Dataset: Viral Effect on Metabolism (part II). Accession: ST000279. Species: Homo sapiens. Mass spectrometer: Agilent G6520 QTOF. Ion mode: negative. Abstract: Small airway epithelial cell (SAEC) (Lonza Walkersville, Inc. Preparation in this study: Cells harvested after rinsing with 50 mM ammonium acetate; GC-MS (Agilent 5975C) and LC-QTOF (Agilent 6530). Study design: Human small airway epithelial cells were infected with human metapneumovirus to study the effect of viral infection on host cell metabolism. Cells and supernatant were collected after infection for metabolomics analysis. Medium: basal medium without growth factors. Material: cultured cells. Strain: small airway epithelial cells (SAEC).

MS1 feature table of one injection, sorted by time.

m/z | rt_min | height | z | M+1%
406.246 | 14.29 | 1.0e3 | - | -
435.285 | 14.31 | 2.5e3 | - | -
470.254 | 14.31 | 1.6e3 | - | -
471.261 | 14.31 | 1.4e3 | - | -
230.991 | 14.31 | 1.4e3 | - | -
205.053 | 14.33 | 1.6e3 | - | -
513.290 | 14.33 | 1.4e3 | - | -
583.349 | 14.33 | 1.2e3 | - | -
511.261 | 14.33 | 1.1e3 | - | -
516.296 | 14.34 | 1.0e3 | - | -
489.281 | 14.36 | 2.8e3 | - | -
220.065 | 14.38 | 1.7e3 | - | -
583.342 | 14.38 | 1.3e3 | - | -
280.981 | 14.38 | 1.2e3 | - | -
375.178 | 14.38 | 1.1e3 | - | -
334.143 | 14.38 | 1.1e3 | - | -
463.286 | 14.39 | 1.7e3 | - | -
194.940 | 14.39 | 1.7e3 | - | -
176.979 | 14.39 | 1.1e3 | - | -
215.035 | 14.39 | 1.1e3 | - | -
471.266 | 14.41 | 1.5e3 | - | -
417.269 | 14.44 | 1.8e3 | - | -
503.274 | 14.44 | 1.2e3 | - | -
432.264 | 14.46 | 1.8e3 | - | -
196.995 | 14.46 | 1.8e3 | - | -
488.280 | 14.46 | 1.6e3 | - | -
472.261 | 14.46 | 1.1e3 | - | -
255.028 | 14.48 | 1.5e3 | - | -
269.041 | 14.48 | 1.3e3 | - | -
236.860 | 14.48 | 1.1e3 | - | -
222.886 | 14.48 | 1.1e3 | - | -
529.282 | 14.48 | 1.1e3 | - | -
460.302 | 14.49 | 1.3e3 | - | -
351.094 | 14.49 | 1.3e3 | - | -
258.923 | 14.51 | 1.4e3 | - | -
227.201 | 14.53 | 1.6e3 | - | -
235.181 | 14.53 | 1.4e3 | - | -
404.231 | 14.53 | 1.4e3 | - | -
285.045 | 14.54 | 3.8e3 | - | -
513.282 | 14.54 | 1.2e3 | - | -
339.033 | 14.54 | 1.2e3 | - | -
274.053 | 14.56 | 1.8e3 | - | -
391.248 | 14.56 | 1.6e3 | - | -
255.025 | 14.56 | 1.4e3 | - | -
430.247 | 14.56 | 1.1e3 | - | -
249.029 | 14.58 | 3.1e3 | - | -
583.349 | 14.58 | 1.2e3 | - | -
755.457 | 14.58 | 1.2e3 | - | -
516.291 | 14.58 | 1.2e3 | - | -
621.355 | 14.58 | 1.1e3 | - | -
662.372 | 14.59 | 1.2e3 | - | -
513.292 | 14.59 | 1.2e3 | - | -
502.249 | 14.59 | 1.2e3 | - | -
637.344 | 14.59 | 1.2e3 | - | -
487.282 | 14.61 | 3.6e3 | 1 | 51
230.986 | 14.64 | 1.1e3 | - | -
195.036 | 14.64 | 1.1e3 | - | -
394.004 | 14.66 | 1.1e3 | - | -
381.987 | 14.68 | 4.0e3 | 1 | 16
160.007 | 14.68 | 3.2e3 | - | -
238.083 | 14.68 | 2.3e3 | - | -
409.976 | 14.68 | 1.7e3 | - | -
635.359 | 14.68 | 1.6e3 | - | -
184.108 | 14.68 | 1.4e3 | - | -
425.954 | 14.68 | 1.2e3 | - | -
261.121 | 14.68 | 1.1e3 | - | -
368.012 | 14.69 | 2.3e3 | - | -
155.082 | 14.69 | 1.8e3 | - | -
181.060 | 14.69 | 1.6e3 | - | -
146.046 | 14.69 | 1.5e3 | - | -
310.072 | 14.69 | 1.3e3 | - | -
216.097 | 14.69 | 1.1e3 | - | -
679.104 | 14.71 | 3.8e3 | 1 | 29
145.062 | 14.71 | 2.1e3 | - | -
717.061 | 14.71 | 2.1e3 | - | -
689.068 | 14.71 | 2.1e3 | 1 | 35
197.056 | 14.71 | 2.0e3 | - | -
262.080 | 14.71 | 2.0e3 | - | -
143.107 | 14.71 | 1.7e3 | - | -
153.067 | 14.71 | 1.6e3 | - | -
141.066 | 14.71 | 1.5e3 | - | -
304.053 | 14.71 | 1.4e3 | - | -
733.034 | 14.71 | 1.4e3 | 1 | 38
199.073 | 14.71 | 1.4e3 | - | -
986.190 | 14.71 | 1.2e3 | - | -
430.972 | 14.71 | 1.1e3 | - | -
964.207 | 14.71 | 1.1e3 | 1 | 52
260.088 | 14.73 | 3.7e3 | - | -
403.970 | 14.73 | 2.9e3 | - | -
711.052 | 14.73 | 2.4e3 | 1 | 28
210.087 | 14.73 | 2.4e3 | - | -
1002.161 | 14.73 | 1.7e3 | 1 | 54
242.079 | 14.73 | 1.6e3 | - | -
179.045 | 14.73 | 1.5e3 | - | -
198.087 | 14.73 | 1.3e3 | - | -
320.027 | 14.73 | 1.1e3 | - | -
145.060 | 14.74 | 2.1e3 | - | -
613.159 | 14.74 | 1.9e3 | - | -
697.076 | 14.74 | 1.2e3 | - | -
701.085 | 14.74 | 1.2e3 | - | -
185.056 | 14.74 | 1.1e3 | - | -
372.021 | 14.76 | 3.9e3 | 1 | 20
167.045 | 14.76 | 1.6e3 | - | -
304.056 | 14.76 | 1.4e3 | - | -
127.051 | 14.78 | 1.3e3 | - | -
352.037 | 14.79 | 1.3e3 | - | -
197.051 | 14.81 | 1.5e3 | - | -
145.096 | 14.81 | 1.1e3 | - | -
418.247 | 14.81 | 1.1e3 | - | -
380.975 | 14.84 | 1.5e3 | - | -
409.981 | 14.84 | 1.3e3 | - | -
156.948 | 14.84 | 1.1e3 | - | -
511.270 | 14.86 | 1.1e3 | - | -
325.019 | 14.88 | 1.8e3 | 1 | 35
488.962 | 14.88 | 1.5e3 | - | -
637.340 | 14.88 | 1.1e3 | - | -
255.028 | 14.89 | 1.8e3 | - | -
513.279 | 14.89 | 1.3e3 | - | -
143.109 | 14.89 | 1.1e3 | - | -
365.231 | 14.91 | 1.4e3 | - | -
260.880 | 14.91 | 1.2e3 | - | -
280.984 | 14.93 | 1.6e3 | - | -
409.277 | 14.93 | 1.1e3 | - | -
423.280 | 14.93 | 1.1e3 | - | -
263.105 | 14.93 | 1.1e3 | - | -
501.268 | 14.93 | 1.1e3 | - | -
489.280 | 14.94 | 2.6e3 | - | -
438.964 | 14.94 | 1.8e3 | - | -
470.253 | 14.94 | 1.6e3 | - | -
471.265 | 14.94 | 1.4e3 | - | -
365.239 | 14.94 | 1.3e3 | - | -
196.994 | 14.96 | 2.0e3 | - | -
330.981 | 14.96 | 1.8e3 | - | -
488.977 | 14.96 | 1.4e3 | - | -
474.276 | 14.96 | 1.2e3 | - | -
423.026 | 14.96 | 1.0e3 | - | -
206.072 | 14.98 | 2.4e3 | - | -
797.395 | 14.98 | 1.2e3 | 1 | 51
502.253 | 14.98 | 1.1e3 | - | -
413.156 | 14.98 | 1.1e3 | - | -
310.879 | 14.98 | 1.1e3 | - | -
194.940 | 14.99 | 2.0e3 | - | -
220.065 | 14.99 | 1.5e3 | - | -
495.267 | 14.99 | 1.2e3 | - | -
665.329 | 14.99 | 1.1e3 | - | -
407.052 | 15.01 | 2.2e3 | - | -
488.283 | 15.01 | 1.8e3 | - | -
235.181 | 15.01 | 1.7e3 | - | -
663.354 | 15.01 | 1.3e3 | - | -
414.253 | 15.03 | 1.5e3 | - | -
461.287 | 15.04 | 2.6e3 | - | -
230.992 | 15.04 | 1.2e3 | - | -
517.283 | 15.06 | 1.4e3 | - | -
497.275 | 15.06 | 1.3e3 | - | -
591.335 | 15.08 | 1.8e3 | - | -
244.906 | 15.08 | 1.6e3 | - | -
490.284 | 15.08 | 1.1e3 | - | -
448.269 | 15.09 | 1.6e3 | - | -
583.349 | 15.09 | 1.2e3 | - | -
448.268 | 15.11 | 1.7e3 | - | -
347.211 | 15.11 | 1.6e3 | - | -
364.237 | 15.11 | 1.4e3 | - | -
310.882 | 15.11 | 1.2e3 | - | -
460.302 | 15.11 | 1.1e3 | - | -
463.289 | 15.13 | 1.6e3 | - | -
263.038 | 15.13 | 1.3e3 | - | -
271.081 | 15.13 | 1.1e3 | - | -
248.049 | 15.13 | 1.1e3 | - | -
388.969 | 15.14 | 2.0e3 | - | -
156.951 | 15.14 | 1.5e3 | - | -
220.068 | 15.14 | 1.3e3 | - | -
499.279 | 15.14 | 1.1e3 | - | -
230.989 | 15.16 | 1.4e3 | - | -
339.031 | 15.16 | 1.3e3 | - | -
260.880 | 15.16 | 1.3e3 | - | -
260.107 | 15.18 | 3.2e3 | - | -
255.026 | 15.18 | 1.6e3 | - | -
285.100 | 15.19 | 3.6e3 | - | -
360.068 | 15.19 | 1.7e3 | - | -
330.988 | 15.19 | 1.3e3 | - | -
359.198 | 15.19 | 1.2e3 | - | -
340.084 | 15.19 | 1.2e3 | - | -
475.294 | 15.21 | 1.3e3 | - | -
337.232 | 15.21 | 1.1e3 | - | -
231.099 | 15.23 | 1.1e3 | - | -
228.932 | 15.24 | 1.1e3 | - | -
497.278 | 15.24 | 1.1e3 | - | -
609.354 | 15.26 | 1.6e3 | - | -
463.283 | 15.26 | 1.5e3 | - | -
445.276 | 15.26 | 1.2e3 | - | -
592.329 | 15.26 | 1.2e3 | - | -
134.973 | 15.26 | 1.1e3 | - | -
271.022 | 15.28 | 1.7e3 | - | -
245.109 | 15.28 | 1.1e3 | - | -
155.947 | 15.29 | 1.6e3 | - | -
351.091 | 15.29 | 1.6e3 | - | -
241.216 | 15.29 | 1.2e3 | - | -
326.851 | 15.29 | 1.1e3 | - | -
609.358 | 15.29 | 1.1e3 | - | -
366.985 | 15.31 | 1.5e3 | - | -
263.041 | 15.31 | 1.5e3 | - | -
351.012 | 15.33 | 3.6e3 | - | -
313.052 | 15.33 | 2.0e3 | 1 | 29
156.950 | 15.33 | 1.3e3 | - | -
263.108 | 15.33 | 1.3e3 | - | -
203.065 | 15.33 | 1.1e3 | - | -
174.956 | 15.34 | 2.0e3 | - | -
209.069 | 15.34 | 1.6e3 | - | -
274.053 | 15.34 | 1.6e3 | - | -
350.037 | 15.36 | 1.1e3 | - | -
262.077 | 15.38 | 1.1e3 | - | -
218.067 | 15.39 | 4.0e3 | - | -
210.033 | 15.39 | 1.6e3 | - | -
180.991 | 15.39 | 1.5e3 | - | -
194.981 | 15.39 | 1.2e3 | - | -
293.112 | 15.39 | 1.1e3 | - | -
217.101 | 15.39 | 1.1e3 | - | -
344.016 | 15.41 | 2.2e3 | - | -
130.051 | 15.41 | 1.3e3 | - | -
291.103 | 15.41 | 1.2e3 | - | -
272.152 | 15.41 | 1.2e3 | - | -
232.010 | 15.41 | 1.1e3 | - | -
130.993 | 15.43 | 3.0e3 | - | -
253.071 | 15.43 | 1.4e3 | - | -
215.040 | 15.43 | 1.1e3 | - | -
232.924 | 15.44 | 3.3e3 | - | -
475.301 | 15.44 | 1.5e3 | - | -
211.058 | 15.44 | 1.4e3 | - | -
173.040 | 15.44 | 1.3e3 | - | -
432.266 | 15.46 | 1.5e3 | - | -
365.230 | 15.46 | 1.4e3 | - | -
471.262 | 15.46 | 1.2e3 | - | -
334.142 | 15.46 | 1.1e3 | - | -
238.978 | 15.48 | 3.9e3 | - | -
325.171 | 15.48 | 1.5e3 | - | -
418.250 | 15.48 | 1.2e3 | - | -
318.261 | 15.48 | 1.2e3 | - | -
194.940 | 15.49 | 2.0e3 | - | -
129.019 | 15.51 | 3.2e3 | - | -
180.994 | 15.51 | 1.3e3 | - | -
613.139 | 15.53 | 3.2e3 | 1 | 35
258.921 | 15.54 | 1.6e3 | - | -
173.083 | 15.54 | 1.6e3 | - | -
187.096 | 15.56 | 2.1e3 | - | -
194.942 | 15.56 | 2.0e3 | - | -
297.206 | 15.56 | 1.1e3 | - | -
152.046 | 15.58 | 3.5e3 | - | -
154.993 | 15.59 | 3.8e3 | - | -
300.047 | 15.59 | 2.0e3 | - | -
176.982 | 15.59 | 1.7e3 | - | -
136.984 | 15.59 | 1.4e3 | - | -
134.973 | 15.61 | 1.1e3 | - | -
68.051 | 15.63 | 3.0e3 | - | -
236.990 | 15.63 | 1.3e3 | - | -
249.981 | 15.63 | 1.2e3 | - | -
227.975 | 15.63 | 1.1e3 | - | -
180.991 | 15.63 | 1.1e3 | - | -
190.017 | 15.64 | 3.5e3 | - | -
211.999 | 15.64 | 2.6e3 | - | -
135.019 | 15.64 | 1.7e3 | - | -
168.013 | 15.66 | 1.2e3 | - | -
154.086 | 15.69 | 1.5e3 | - | -
983.998 | 15.69 | 1.3e3 | - | -
249.021 | 15.71 | 2.7e3 | - | -
271.012 | 15.73 | 1.3e3 | - | -
650.036 | 15.74 | 3.5e3 | 1 | 26
666.010 | 15.74 | 3.2e3 | 1 | 28
263.039 | 15.74 | 1.6e3 | - | -
515.294 | 15.74 | 1.1e3 | - | -
463.285 | 15.76 | 1.2e3 | 1 | 47
196.996 | 15.76 | 1.2e3 | - | -
672.017 | 15.76 | 1.2e3 | - | -
302.533 | 15.78 | 3.3e3 | - | -
687.993 | 15.78 | 1.3e3 | - | -
319.043 | 15.78 | 1.3e3 | - | -
174.059 | 15.79 | 1.7e3 | - | -
563.065 | 15.81 | 1.7e3 | - | -
78.960 | 15.81 | 1.4e3 | - | -
172.005 | 15.81 | 1.2e3 | - | -
192.989 | 15.81 | 1.1e3 | - | -
101.024 | 15.81 | 1.0e3 | - | -
287.025 | 15.83 | 1.5e3 | - | -
162.968 | 15.83 | 1.2e3 | - | -
215.964 | 15.83 | 1.1e3 | - | -
193.983 | 15.84 | 2.7e3 | - | -
531.089 | 15.84 | 1.7e3 | - | -
784.147 | 15.84 | 1.3e3 | 1 | 47
343.020 | 15.84 | 1.2e3 | - | -
264.039 | 15.86 | 3.5e3 | - | -
535.036 | 15.86 | 2.7e3 | 1 | 18
282.021 | 15.86 | 1.6e3 | - | -
646.967 | 15.86 | 1.1e3 | - | -
138.979 | 15.88 | 3.3e3 | - | -
624.984 | 15.88 | 3.1e3 | - | -
525.071 | 15.88 | 2.4e3 | - | -
522.041 | 15.88 | 1.4e3 | - | -
547.052 | 15.88 | 1.2e3 | - | -
247.052 | 15.89 | 3.6e3 | - | -
609.010 | 15.89 | 3.2e3 | 1 | 29
199.000 | 15.89 | 1.4e3 | - | -
384.984 | 15.89 | 1.3e3 | - | -
230.993 | 15.89 | 1.2e3 | - | -
160.962 | 15.91 | 1.9e3 | - | -
171.065 | 15.91 | 1.8e3 | - | -
432.270 | 15.91 | 1.1e3 | - | -
241.011 | 15.91 | 1.1e3 | - | -
145.016 | 15.93 | 4.1e3 | - | -
118.943 | 15.93 | 3.6e3 | - | -
356.989 | 15.93 | 1.6e3 | - | -
363.007 | 15.93 | 1.3e3 | - | -
664.115 | 15.98 | 2.0e3 | - | -
288.952 | 15.98 | 1.3e3 | - | -
176.980 | 15.98 | 1.2e3 | - | -
447.061 | 15.99 | 2.5e3 | - | -
489.281 | 15.99 | 1.7e3 | - | -
463.035 | 15.99 | 1.3e3 | - | -
196.994 | 15.99 | 1.3e3 | - | -
288.948 | 15.99 | 1.3e3 | - | -
130.994 | 15.99 | 1.1e3 | - | -
133.010 | 16.01 | 2.0e3 | - | -
156.952 | 16.01 | 1.3e3 | - | -
448.272 | 16.01 | 1.2e3 | - | -
344.027 | 16.01 | 1.2e3 | - | -
180.994 | 16.01 | 1.1e3 | - | -
322.044 | 16.03 | 3.9e3 | - | -
249.023 | 16.03 | 2.9e3 | - | -
487.280 | 16.03 | 1.4e3 | - | -
609.348 | 16.04 | 1.2e3 | - | -
423.275 | 16.04 | 1.1e3 | - | -
450.311 | 16.06 | 1.5e3 | - | -
276.222 | 16.06 | 1.1e3 | - | -
258.921 | 16.08 | 1.6e3 | - | -
347.212 | 16.08 | 1.1e3 | - | -
391.250 | 16.09 | 1.2e3 | - | -
475.303 | 16.13 | 1.2e3 | - | -
475.298 | 16.14 | 1.1e3 | - | -
582.369 | 16.16 | 2.3e3 | - | -
263.036 | 16.16 | 1.7e3 | - | -
345.012 | 16.16 | 1.1e3 | - | -
134.047 | 16.18 | 1.6e3 | - | -
384.010 | 16.19 | 3.5e3 | - | -
390.019 | 16.19 | 1.4e3 | - | -
405.996 | 16.23 | 1.2e3 | - | -
156.952 | 16.23 | 1.1e3 | - | -
512.077 | 16.26 | 1.2e3 | - | -
534.063 | 16.28 | 1.3e3 | - | -
242.968 | 16.29 | 2.9e3 | - | -
308.942 | 16.29 | 1.6e3 | - | -
122.134 | 16.29 | 1.6e3 | - | -
369.005 | 16.31 | 2.3e3 | - | -
308.939 | 16.31 | 1.8e3 | - | -
292.967 | 16.31 | 1.5e3 | - | -
226.993 | 16.33 | 2.4e3 | - | -
489.276 | 16.38 | 1.3e3 | - | -
130.993 | 16.38 | 1.1e3 | - | -
156.947 | 16.39 | 1.1e3 | - | -
276.220 | 16.43 | 1.3e3 | - | -
583.347 | 16.43 | 1.2e3 | - | -
258.926 | 16.44 | 1.7e3 | - | -
463.280 | 16.44 | 1.4e3 | - | -
450.309 | 16.44 | 1.4e3 | - | -
241.217 | 16.44 | 1.2e3 | - | -
230.993 | 16.46 | 1.2e3 | - | -
132.999 | 16.49 | 1.4e3 | - | -
588.072 | 16.51 | 3.0e3 | 1 | 24
263.038 | 16.51 | 1.6e3 | - | -
432.264 | 16.51 | 1.5e3 | - | -
626.045 | 16.51 | 1.4e3 | - | -
626.051 | 16.54 | 1.2e3 | - | -
235.181 | 16.54 | 1.1e3 | - | -
280.986 | 16.56 | 1.1e3 | - | -
175.163 | 16.58 | 1.3e3 | - | -
450.315 | 16.59 | 1.5e3 | - | -
365.234 | 16.61 | 1.4e3 | - | -
463.294 | 16.63 | 1.6e3 | - | -
118.952 | 16.66 | 2.3e3 | - | -
196.928 | 16.68 | 1.2e3 | - | -
297.200 | 16.68 | 1.2e3 | - | -
78.960 | 16.69 | 2.7e3 | - | -
176.934 | 16.69 | 1.1e3 | - | -
505.258 | 16.71 | 1.1e3 | - | -
291.031 | 16.73 | 1.5e3 | - | -
294.999 | 16.74 | 1.1e3 | - | -
531.271 | 16.76 | 1.4e3 | - | -
158.944 | 16.76 | 1.1e3 | - | -
216.925 | 16.78 | 1.2e3 | - | -
649.100 | 16.79 | 2.4e3 | - | -
181.009 | 16.79 | 1.5e3 | - | -
655.107 | 16.79 | 1.5e3 | - | -
237.091 | 16.79 | 1.4e3 | - | -
317.058 | 16.81 | 2.1e3 | - | -
305.066 | 16.83 | 2.8e3 | 2 | 24
339.036 | 16.83 | 1.0e3 | - | -
450.307 | 16.84 | 1.4e3 | - | -
671.082 | 16.84 | 1.2e3 | 1 | 39
583.338 | 16.86 | 1.1e3 | - | -
463.287 | 16.93 | 1.5e3 | - | -
475.300 | 16.93 | 1.3e3 | - | -
291.101 | 16.93 | 1.1e3 | - | -
156.949 | 16.94 | 1.6e3 | - | -
